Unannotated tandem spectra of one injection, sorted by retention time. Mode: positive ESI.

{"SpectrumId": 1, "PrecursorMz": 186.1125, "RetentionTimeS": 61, "peakList": [[154.9933,999],[155.9917,919],[153.9602,799],[124.9913,505],[155.9555,472],[145.9885,441],[167.9367,342],[156.9885,308],[136.9201,296],[125.9893,291],[144.9879,276],[146.9851,259],[137.9265,257],[169.9333,243],[182.9456,200],[133.9971,180],[138.9163,161],[154.9636,149],[168.9820,132],[116.9812,118],[114.9577,117],[115.9866,116]]}

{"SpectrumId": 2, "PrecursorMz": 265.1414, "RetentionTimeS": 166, "peakList": [[185.1151,999],[186.1176,242],[182.1054,108],[201.0816,90],[172.0928,37]]}

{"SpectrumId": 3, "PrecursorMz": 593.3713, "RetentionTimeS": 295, "peakList": [[309.2036,999],[310.2069,266],[149.0942,179],[343.1762,80],[325.1722,77],[195.0998,74],[291.1986,36],[166.0968,36]]}

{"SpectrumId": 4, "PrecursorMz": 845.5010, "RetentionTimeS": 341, "peakList": [[845.4985,999],[177.0851,248],[229.1185,160],[843.4850,147],[257.1496,141],[245.1523,140],[345.2015,126],[217.1199,121],[313.1717,100],[161.0987,99],[329.1750,96],[259.1290,93],[261.1046,92],[273.1462,89],[397.2319,86],[327.1879,83],[413.2632,80],[525.3117,75],[713.4297,72],[341.2056,67],[191.1053,58],[343.1919,55]]}

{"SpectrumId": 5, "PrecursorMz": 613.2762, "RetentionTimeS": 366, "peakList": [[335.1255,999],[301.1402,379],[336.1281,231],[337.1070,110],[302.1412,39],[183.0351,29],[335.2247,26],[245.0804,24]]}

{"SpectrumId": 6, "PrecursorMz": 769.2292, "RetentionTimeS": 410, "peakList": [[396.1100,999],[218.1034,560],[398.1046,239],[397.1137,173],[222.9850,73],[219.1013,63],[172.1138,58],[394.2334,47],[399.1059,33],[196.1156,31]]}

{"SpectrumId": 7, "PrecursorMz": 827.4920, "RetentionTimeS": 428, "peakList": [[425.2146,999],[426.2180,284],[365.1934,144],[281.1352,51],[427.2215,49],[369.1527,33],[827.4966,30],[366.1975,30],[207.0607,25]]}

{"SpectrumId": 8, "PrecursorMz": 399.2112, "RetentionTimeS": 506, "peakList": [[399.2125,999],[156.1363,136],[364.3535,93],[296.2917,80],[380.3484,50]]}

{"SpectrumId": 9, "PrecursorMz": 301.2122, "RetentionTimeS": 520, "peakList": [[301.2119,999],[258.2519,239],[257.2471,119],[276.2609,100],[259.2513,67],[240.2384,53],[118.0917,36],[277.2625,34],[275.2549,29],[222.2320,24]]}

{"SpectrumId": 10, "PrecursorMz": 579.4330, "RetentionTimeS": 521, "peakList": [[301.2103,999],[579.4343,462],[302.2170,241],[334.0872,76],[325.2049,49]]}

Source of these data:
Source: Cyanobacteria
Mass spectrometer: maXis
Dataset: Cyanobacteria Plate 32 33 34
MassIVE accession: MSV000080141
